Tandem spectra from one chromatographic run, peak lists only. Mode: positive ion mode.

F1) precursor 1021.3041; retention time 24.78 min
360.0851 ... 39%
373.0811 ... 25%
569.4307 ... 22%
630.4219 ... 28%
635.8702 ... 16%
653.9836 ... 51%
662.5021 ... 20%
663.6631 ... 40%
664.6962 ... 55%
734.8262 ... 33%
766.7139 ... 65%
816.5365 ... 47%
838.7583 ... 52%
874.9438 ... 18%
893.5583 ... 19%
921.1831 ... 17%
930.7263 ... 19%
938.5167 ... 15%
946.3270 ... 19%
947.4834 ... 20%
961.9376 ... 100%
963.6650 ... 20%
966.0236 ... 16%
979.0195 ... 26%
994.7478 ... 26%
1003.3608 ... 18%
1004.9059 ... 46%
1005.7845 ... 26%

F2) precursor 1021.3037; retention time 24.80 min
405.2717 ... 20%
423.3385 ... 23%
491.2462 ... 20%
582.5097 ... 15%
629.7658 ... 17%
663.5048 ... 61%
712.6046 ... 23%
713.7759 ... 27%
719.8483 ... 20%
733.7013 ... 27%
745.6360 ... 57%
767.2103 ... 22%
779.6084 ... 27%
837.4576 ... 20%
841.9620 ... 16%
847.9464 ... 19%
848.8076 ... 16%
852.4047 ... 17%
860.7001 ... 29%
935.9123 ... 19%
961.8475 ... 100%
962.9882 ... 29%
963.7847 ... 49%
975.9674 ... 20%
976.5695 ... 31%
983.7578 ... 19%
1003.0555 ... 26%
1003.9034 ... 59%

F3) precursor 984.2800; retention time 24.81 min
269.0273 ... 10%
281.0788 ... 37%
282.0443 ... 33%
283.0278 ... 39%
285.0979 ... 10%
299.0347 ... 12%
301.0936 ... 11%
341.0021 ... 18%
342.1255 ... 9%
343.0806 ... 22%
344.1069 ... 8%
355.0562 ... 27%
356.1177 ... 24%
357.0520 ... 39%
358.1432 ... 10%
361.1159 ... 8%
371.0274 ... 7%
429.1310 ... 37%
430.1106 ... 47%
431.1192 ... 100%
432.0916 ... 41%
433.1843 ... 26%
503.1244 ... 19%
504.2438 ... 30%
505.1407 ... 64%
506.1495 ... 34%
507.1426 ... 30%
967.3284 ... 22%

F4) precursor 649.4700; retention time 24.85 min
347.2370 ... 5%
348.2797 ... 5%
385.3042 ... 7%
386.3308 ... 9%
441.4126 ... 48%
442.3777 ... 100%
443.3411 ... 18%
591.6988 ... 5%
592.5544 ... 38%
593.5100 ... 12%

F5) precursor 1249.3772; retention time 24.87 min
178.1630 ... 4%
193.9890 ... 3%
209.1708 ... 3%
223.0635 ... 10%
225.0425 ... 5%
237.0799 ... 100%
238.0809 ... 19%
239.0772 ... 14%
311.1003 ... 5%
320.1371 ... 3%
332.7755 ... 4%
355.7240 ... 3%
369.2960 ... 3%
451.4690 ... 4%
458.0509 ... 3%
542.5244 ... 3%
716.5759 ... 4%
799.0311 ... 3%
822.0687 ... 3%
976.3770 ... 4%
986.1528 ... 3%

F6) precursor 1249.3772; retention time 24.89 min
93.9285 ... 3%
114.1183 ... 3%
125.8547 ... 3%
207.0718 ... 3%
207.1961 ... 3%
223.0644 ... 11%
237.0796 ... 100%
238.0808 ... 18%
255.1918 ... 3%
311.0989 ... 5%
346.3771 ... 3%
348.7393 ... 3%
435.8421 ... 3%
1183.7739 ... 3%
1240.1992 ... 3%

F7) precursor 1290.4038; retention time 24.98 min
372.9875 ... 29%
413.3294 ... 25%
431.2080 ... 26%
606.5525 ... 43%
637.7379 ... 29%
691.4301 ... 43%
803.3439 ... 52%
829.6103 ... 37%
857.6527 ... 41%
860.8931 ... 22%
879.7601 ... 34%
923.5960 ... 58%
1033.7732 ... 55%
1079.5281 ... 48%
1117.8835 ... 27%
1120.0299 ... 41%
1161.6835 ... 27%
1172.8573 ... 20%
1206.2595 ... 35%
1218.9745 ... 23%
1231.6534 ... 26%
1236.6776 ... 46%
1246.8998 ... 33%
1255.1962 ... 80%
1264.5460 ... 50%
1273.7675 ... 100%
1274.4128 ... 36%
1279.3508 ... 27%

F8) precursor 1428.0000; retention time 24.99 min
95.0851 ... 5%
121.1020 ... 5%
123.0641 ... 3%
123.0996 ... 3%
171.8116 ... 3%
237.2233 ... 3%
256.9585 ... 11%
265.2548 ... 4%
274.9699 ... 100%
275.9735 ... 14%
276.9738 ... 20%
341.2317 ... 3%
404.0531 ... 3%
476.5505 ... 3%
545.4567 ... 3%
548.4732 ... 5%
575.5036 ... 17%
576.5070 ... 39%
577.5117 ... 38%
578.5146 ... 13%
579.5283 ... 4%
764.1832 ... 3%
837.1333 ... 3%
951.1188 ... 3%
1029.4788 ... 3%
1105.7488 ... 3%
1242.9138 ... 3%

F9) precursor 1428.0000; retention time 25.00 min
548.5106 ... 2%
549.4735 ... 3%
575.5183 ... 11%
576.5875 ... 30%
577.5841 ... 21%
578.6070 ... 9%
579.6580 ... 3%
603.6919 ... 3%
604.7334 ... 4%
605.6544 ... 2%
821.7439 ... 2%
822.6349 ... 7%
823.5977 ... 10%
824.6460 ... 5%
825.6938 ... 3%
832.6846 ... 3%
833.7208 ... 6%
834.6370 ... 4%
849.6023 ... 28%
850.6263 ... 72%
851.6050 ... 100%
852.6224 ... 61%
853.6206 ... 11%
877.8539 ... 4%
878.7406 ... 11%
879.7822 ... 9%
880.7241 ... 8%
1409.3226 ... 2%

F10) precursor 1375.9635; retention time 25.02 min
447.3882 ... 28%
549.7972 ... 25%
551.7959 ... 22%
732.6764 ... 29%
745.5190 ... 27%
779.0066 ... 24%
796.6619 ... 35%
823.5436 ... 31%
824.5199 ... 21%
826.4790 ... 24%
853.7263 ... 32%
854.5436 ... 27%
873.9799 ... 23%
896.6893 ... 26%
1007.7130 ... 29%
1050.3583 ... 21%
1244.1135 ... 30%
1247.1200 ... 21%
1267.7722 ... 28%
1282.2456 ... 44%
1299.0918 ... 22%
1315.0077 ... 22%
1316.2841 ... 52%
1339.4626 ... 38%
1345.3412 ... 29%
1357.1848 ... 72%
1358.1154 ... 100%
1359.1248 ... 31%

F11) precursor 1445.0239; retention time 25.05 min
568.3356 ... 9%
569.2578 ... 8%
575.6211 ... 23%
593.2216 ... 13%
603.5109 ... 8%
825.7460 ... 9%
843.5170 ... 25%
847.5729 ... 39%
849.6520 ... 13%
850.7952 ... 39%
851.6040 ... 28%
852.5759 ... 39%
853.5948 ... 77%
868.5336 ... 12%
869.5508 ... 15%
870.4634 ... 16%
871.6416 ... 100%
877.6533 ... 13%
878.4763 ... 11%
879.8954 ... 8%
881.6395 ... 9%
899.7335 ... 18%
931.1609 ... 8%
1189.8466 ... 8%
1424.0588 ... 33%
1425.0486 ... 11%
1426.1860 ... 10%
1427.2147 ... 18%

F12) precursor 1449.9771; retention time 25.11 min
573.5981 ... 7%
575.6000 ... 29%
601.6185 ... 32%
603.6427 ... 8%
831.5732 ... 5%
847.5942 ... 23%
849.5900 ... 90%
857.6182 ... 6%
873.6663 ... 3%
875.6038 ... 100%
877.6315 ... 23%

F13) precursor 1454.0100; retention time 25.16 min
135.1172 ... 6%
166.9178 ... 3%
176.9934 ... 5%
195.0047 ... 4%
237.2214 ... 4%
256.9591 ... 13%
274.9700 ... 100%
275.9729 ... 7%
276.9734 ... 17%
290.9437 ... 15%
330.6896 ... 4%
411.1728 ... 3%
426.1581 ... 4%
552.2729 ... 4%
574.4871 ... 4%
575.5034 ... 15%
576.5096 ... 19%
577.5123 ... 16%
578.5167 ... 8%
601.5181 ... 6%
602.5239 ... 14%
603.5294 ... 17%
604.5340 ... 11%
605.5490 ... 5%
641.6212 ... 4%
762.6581 ... 3%
837.7666 ... 4%
1139.2113 ... 4%

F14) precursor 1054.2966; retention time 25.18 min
147.0657 ... 15%
149.0452 ... 78%
167.0557 ... 15%
207.0325 ... 18%
221.0849 ... 95%
222.0853 ... 22%
225.0435 ... 61%
226.0440 ... 12%
239.0956 ... 32%
266.9993 ... 18%
281.0517 ... 85%
282.0520 ... 25%
285.0103 ... 44%
286.0101 ... 14%
299.0625 ... 69%
300.0627 ... 26%
326.9662 ... 13%
341.0185 ... 62%
342.0198 ... 28%
344.9763 ... 18%
355.0709 ... 100%
356.0713 ... 47%
359.0295 ... 50%
360.0296 ... 22%
400.9856 ... 15%
415.0382 ... 27%
416.0385 ... 18%
429.0891 ... 11%

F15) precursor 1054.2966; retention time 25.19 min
147.0659 ... 12%
149.0451 ... 60%
167.0558 ... 9%
207.0328 ... 10%
209.0119 ... 5%
221.0848 ... 81%
225.0434 ... 49%
239.0954 ... 29%
265.0215 ... 3%
266.9996 ... 14%
281.0516 ... 77%
283.0295 ... 3%
285.0101 ... 38%
295.1040 ... 4%
299.0623 ... 63%
324.9875 ... 4%
326.9665 ... 9%
341.0184 ... 56%
344.9775 ... 17%
355.0707 ... 100%
359.0291 ... 49%
400.9857 ... 17%
415.0375 ... 33%
418.9951 ... 6%
429.0895 ... 13%
460.9527 ... 3%
475.0038 ... 4%
489.0550 ... 2%

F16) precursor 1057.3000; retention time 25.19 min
147.0658 ... 19%
149.0452 ... 88%
221.0848 ... 100%
222.0851 ... 35%
223.0816 ... 23%
225.0435 ... 70%
226.0428 ... 22%
239.0952 ... 36%
266.9996 ... 19%
281.0517 ... 74%
282.0522 ... 45%
283.0493 ... 29%
285.0103 ... 40%
286.0097 ... 19%
299.0626 ... 65%
300.0626 ... 36%
301.0590 ... 28%
341.0182 ... 43%
342.0187 ... 34%
343.0176 ... 21%
355.0704 ... 87%
356.0709 ... 59%
357.0679 ... 56%
358.0681 ... 18%
359.0294 ... 44%
360.0298 ... 26%
361.0267 ... 29%
415.0369 ... 20%

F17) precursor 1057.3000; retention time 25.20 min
267.0165 ... 14%
268.0571 ... 6%
269.0308 ... 11%
281.0259 ... 54%
282.0306 ... 24%
283.0481 ... 22%
285.0255 ... 6%
298.9908 ... 11%
300.0197 ... 6%
340.9904 ... 18%
342.0490 ... 11%
343.0089 ... 10%
355.0412 ... 100%
356.0532 ... 76%
357.0693 ... 64%
358.0236 ... 23%
429.0956 ... 37%
430.0983 ... 35%
431.0933 ... 30%
432.0550 ... 14%
503.0765 ... 24%
504.1278 ... 37%
505.1195 ... 29%
506.0875 ... 18%
578.1848 ... 8%
579.2176 ... 6%
1039.0966 ... 7%
1040.2306 ... 21%

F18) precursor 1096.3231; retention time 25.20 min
249.1268 ... 11%
299.0270 ... 19%
303.3281 ... 16%
367.0203 ... 12%
519.5507 ... 24%
536.3792 ... 14%
725.4969 ... 12%
726.4224 ... 13%
729.6474 ... 14%
795.6718 ... 18%
851.8599 ... 12%
855.8398 ... 14%
962.8926 ... 15%
978.9371 ... 10%
983.8281 ... 15%
996.7764 ... 22%
1025.2836 ... 12%
1026.0690 ... 21%
1037.4537 ... 29%
1039.8511 ... 23%
1047.2246 ... 14%
1051.1005 ... 14%
1060.9409 ... 23%
1067.2655 ... 18%
1075.2616 ... 10%
1076.9093 ... 41%
1079.1940 ... 100%
1080.1172 ... 23%

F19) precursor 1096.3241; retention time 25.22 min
503.7369 ... 20%
553.0071 ... 27%
742.6258 ... 45%
744.5635 ... 40%
755.1879 ... 33%
773.6420 ... 17%
777.7088 ... 52%
783.7753 ... 25%
809.0598 ... 20%
814.7851 ... 29%
864.0818 ... 28%
892.0931 ... 19%
920.8906 ... 18%
933.3496 ... 35%
949.8472 ... 36%
1011.7992 ... 36%
1035.9965 ... 98%
1036.7313 ... 17%
1038.1733 ... 100%
1040.4199 ... 18%
1043.9745 ... 18%
1050.3418 ... 21%
1061.1655 ... 19%
1067.5132 ... 40%
1077.0918 ... 38%
1078.3971 ... 49%
1079.4860 ... 73%
1094.3512 ... 22%

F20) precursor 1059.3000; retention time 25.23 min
267.0319 ... 10%
269.0156 ... 11%
281.0156 ... 31%
282.0812 ... 30%
282.9982 ... 37%
284.0154 ... 17%
285.0409 ... 11%
300.1177 ... 10%
340.9981 ... 11%
342.0632 ... 13%
343.0293 ... 11%
355.0805 ... 62%
356.0739 ... 67%
357.0832 ... 100%
358.0599 ... 46%
359.0509 ... 23%
429.2088 ... 17%
430.2077 ... 29%
431.0821 ... 41%
432.0847 ... 35%
433.0510 ... 12%
503.1236 ... 9%
504.1674 ... 20%
505.1178 ... 33%
506.0904 ... 29%
507.1863 ... 21%
508.1390 ... 10%
1042.1833 ... 24%

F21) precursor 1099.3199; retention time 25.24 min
457.6964 ... 24%
534.6972 ... 19%
561.3423 ... 17%
623.5188 ... 21%
649.6119 ... 22%
666.5374 ... 39%
713.7006 ... 32%
761.8143 ... 19%
788.5966 ... 30%
817.0895 ... 25%
867.6143 ... 17%
916.4472 ... 19%
940.0835 ... 27%
942.9023 ... 17%
969.6624 ... 20%
999.2114 ... 24%
1011.1531 ... 19%
1015.0424 ... 41%
1020.8722 ... 26%
1040.0433 ... 33%
1041.3910 ... 56%
1055.1207 ... 33%
1055.8773 ... 27%
1063.5248 ... 43%
1068.1360 ... 21%
1075.0457 ... 65%
1081.1260 ... 100%
1081.7747 ... 47%

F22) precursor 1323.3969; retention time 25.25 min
116.0196 ... 2%
149.0446 ... 4%
163.0609 ... 4%
171.0660 ... 2%
180.8327 ... 2%
207.0683 ... 5%
208.0681 ... 2%
221.0848 ... 5%
223.0637 ... 15%
224.0660 ... 3%
225.0432 ... 4%
237.0796 ... 100%
238.0808 ... 16%
239.0768 ... 8%
311.0973 ... 4%
357.2758 ... 2%
360.2692 ... 2%
497.9539 ... 2%
619.8935 ... 2%
980.3134 ... 2%
989.6339 ... 2%
1000.4899 ... 2%
1022.7130 ... 3%
1033.2184 ... 3%
1266.2928 ... 3%

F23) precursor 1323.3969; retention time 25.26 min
203.1112 ... 4%
207.0693 ... 7%
223.0635 ... 14%
225.0404 ... 6%
237.0796 ... 100%
238.0789 ... 15%
243.9914 ... 4%
263.1736 ... 3%
311.1023 ... 8%
347.1905 ... 3%
372.1477 ... 4%
392.9176 ... 4%
399.8904 ... 4%
413.3566 ... 3%
466.0401 ... 4%
552.7812 ... 4%
578.0839 ... 4%
601.0812 ... 3%
626.0193 ... 5%
657.1881 ... 4%
714.9196 ... 4%
781.2614 ... 4%
937.1814 ... 4%
1194.2991 ... 4%

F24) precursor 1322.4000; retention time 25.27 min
903.3761 ... 2%
977.5042 ... 2%
1051.2867 ... 13%
1272.5571 ... 28%
1273.4304 ... 100%

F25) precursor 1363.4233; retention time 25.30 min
556.3237 ... 28%
763.7177 ... 27%
846.7688 ... 39%
865.9711 ... 24%
887.6033 ... 40%
901.3755 ... 38%
946.7784 ... 45%
973.4539 ... 26%
996.1046 ... 39%
1026.6180 ... 25%
1036.4489 ... 35%
1087.6957 ... 27%
1090.3606 ... 31%
1136.3586 ... 34%
1187.7924 ... 36%
1208.2076 ... 28%
1230.9960 ... 76%
1279.0819 ... 76%
1279.9076 ... 40%
1305.6676 ... 68%
1307.1139 ... 86%
1313.9536 ... 64%
1318.2926 ... 59%
1319.3035 ... 100%
1326.7681 ... 47%
1347.0621 ... 77%
1347.9027 ... 25%
1349.0538 ... 33%

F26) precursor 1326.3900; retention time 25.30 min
196.8415 ... 5%
223.0635 ... 13%
223.1973 ... 6%
227.0375 ... 5%
233.1620 ... 5%
237.0797 ... 100%
238.0802 ... 25%
239.0759 ... 28%
253.1529 ... 5%
262.2296 ... 5%
390.3400 ... 6%
456.1005 ... 6%
500.4814 ... 5%
507.2896 ... 5%
538.6570 ... 5%
608.5801 ... 6%
629.3714 ... 6%
812.6785 ... 5%
1194.1166 ... 5%
1266.8234 ... 7%

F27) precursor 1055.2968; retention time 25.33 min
221.1356 ... 5%
267.1147 ... 18%
269.0254 ... 8%
281.0268 ... 38%
282.1147 ... 14%
283.1365 ... 9%
285.1728 ... 5%
295.1376 ... 5%
299.0555 ... 12%
301.1619 ... 5%
327.0502 ... 9%
341.0408 ... 13%
342.0623 ... 6%
343.0559 ... 7%
355.0721 ... 100%
356.1038 ... 48%
357.1678 ... 39%
359.0619 ... 5%
369.2757 ... 4%
415.1516 ... 5%
429.1251 ... 39%
430.1588 ... 20%
431.1632 ... 25%
503.0975 ... 40%
504.1956 ... 20%
505.2100 ... 24%
579.2279 ... 4%
1039.1964 ... 15%

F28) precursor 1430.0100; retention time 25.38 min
575.6734 ... 27%
576.6560 ... 27%
577.6168 ... 19%
578.5878 ... 25%
579.6778 ... 26%
580.6785 ... 8%
603.6741 ... 12%
606.7679 ... 4%
824.6407 ... 7%
825.6396 ... 8%
826.8221 ... 9%
832.8948 ... 7%
833.7078 ... 8%
835.5211 ... 7%
849.6497 ... 27%
850.6312 ... 63%
851.5847 ... 90%
852.6549 ... 100%
853.6001 ... 77%
854.6377 ... 68%
855.6979 ... 9%
878.8805 ... 5%
879.7323 ... 7%
880.7944 ... 9%
881.7971 ... 4%
1370.9263 ... 4%
1411.2100 ... 4%
1412.2927 ... 8%

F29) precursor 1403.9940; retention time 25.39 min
549.5787 ... 11%
550.4752 ... 14%
551.6390 ... 14%
575.5400 ... 19%
577.5547 ... 34%
579.5824 ... 20%
580.3938 ... 12%
799.4989 ... 12%
823.5272 ... 23%
824.5643 ... 26%
825.7131 ... 100%
826.7026 ... 38%
827.6730 ... 14%
851.6920 ... 30%
852.6251 ... 38%
853.7177 ... 65%
854.5681 ... 37%
855.6003 ... 12%
881.0986 ... 11%
1063.7177 ... 10%
1148.0730 ... 14%
1318.9879 ... 9%
1330.4265 ... 10%
1343.5787 ... 17%
1344.9807 ... 10%
1375.8212 ... 9%
1385.3965 ... 19%
1386.1476 ... 20%

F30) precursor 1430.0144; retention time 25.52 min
575.8590 ... 23%
576.6161 ... 40%
579.6429 ... 20%
603.6256 ... 18%
604.8317 ... 20%
835.5796 ... 31%
836.5962 ... 30%
849.5793 ... 17%
850.6920 ... 41%
851.6683 ... 70%
852.6299 ... 100%
853.5947 ... 76%
854.6321 ... 77%
855.6641 ... 31%
879.5599 ... 16%
1048.0852 ... 16%
1172.1571 ... 15%
1343.0281 ... 14%
1345.7567 ... 18%
1370.7220 ... 27%
1371.7014 ... 15%
1372.9578 ... 18%
1375.0066 ... 31%
1377.8138 ... 20%
1386.8547 ... 30%
1395.6399 ... 18%
1413.2238 ... 66%
1413.9825 ... 21%

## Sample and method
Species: Homo sapiens
Instrument: LTQ Orbitrap Velos
Material: hepatocarcinoma cell line cells
Treatment: Ebola virus infection
Method: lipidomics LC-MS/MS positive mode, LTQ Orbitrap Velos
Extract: chloroform/methanol lipid phase (MPLEx)
Time: 72 h
Data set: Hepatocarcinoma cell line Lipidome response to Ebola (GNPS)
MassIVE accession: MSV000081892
